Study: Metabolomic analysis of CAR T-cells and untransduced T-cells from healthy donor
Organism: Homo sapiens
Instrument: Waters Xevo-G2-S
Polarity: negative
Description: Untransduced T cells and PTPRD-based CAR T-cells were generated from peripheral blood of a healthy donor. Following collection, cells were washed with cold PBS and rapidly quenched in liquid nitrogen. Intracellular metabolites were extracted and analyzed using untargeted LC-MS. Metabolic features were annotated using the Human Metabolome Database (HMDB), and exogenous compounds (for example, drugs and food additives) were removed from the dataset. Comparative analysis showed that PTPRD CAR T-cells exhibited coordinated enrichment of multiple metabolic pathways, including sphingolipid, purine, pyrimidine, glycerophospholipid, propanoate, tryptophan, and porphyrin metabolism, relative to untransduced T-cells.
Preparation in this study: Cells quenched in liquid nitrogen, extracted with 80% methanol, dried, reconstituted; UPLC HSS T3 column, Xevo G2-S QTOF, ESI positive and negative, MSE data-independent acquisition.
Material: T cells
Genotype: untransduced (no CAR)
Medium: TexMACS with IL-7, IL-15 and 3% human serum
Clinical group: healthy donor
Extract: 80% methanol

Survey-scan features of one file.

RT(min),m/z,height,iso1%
15.55,1299.823,3.9e3,-
15.57,512.899,2.4e4,-
15.57,524.998,1.5e4,-
15.57,294.145,1.3e4,-
15.57,1296.870,1.3e4,-
15.57,1268.942,8.5e3,-
15.57,951.122,5.6e3,-
15.57,461.341,5.0e3,-
15.57,1298.864,4.6e3,-
15.57,966.857,4.5e3,-
15.57,1263.940,4.5e3,-
15.57,829.312,4.0e3,-
15.57,979.917,3.9e3,-
15.59,888.907,3.2e4,-
15.59,414.987,2.4e4,-
15.59,826.862,9.4e3,-
15.59,470.941,6.9e3,-
15.59,562.915,6.4e3,-
15.59,592.379,5.4e3,-
15.59,462.180,5.3e3,-
15.59,832.869,5.0e3,-
15.59,513.911,3.8e3,-
15.60,549.964,2.3e4,14
15.60,368.684,1.5e4,-
15.60,730.934,8.8e3,-
15.60,1132.856,4.8e3,-
15.60,345.278,4.6e3,-
15.60,592.992,4.5e3,-
15.60,464.997,4.3e3,-
15.62,872.027,2.9e4,24
15.62,297.254,1.9e4,-
15.62,1024.886,1.2e4,-
15.62,526.369,1.1e4,-
15.62,696.895,1.1e4,-
15.62,733.133,9.2e3,-
15.62,775.183,7.2e3,-
15.62,1160.869,4.6e3,-
15.62,740.884,4.5e3,-
15.62,933.661,3.9e3,-
15.64,1240.952,1.5e4,-
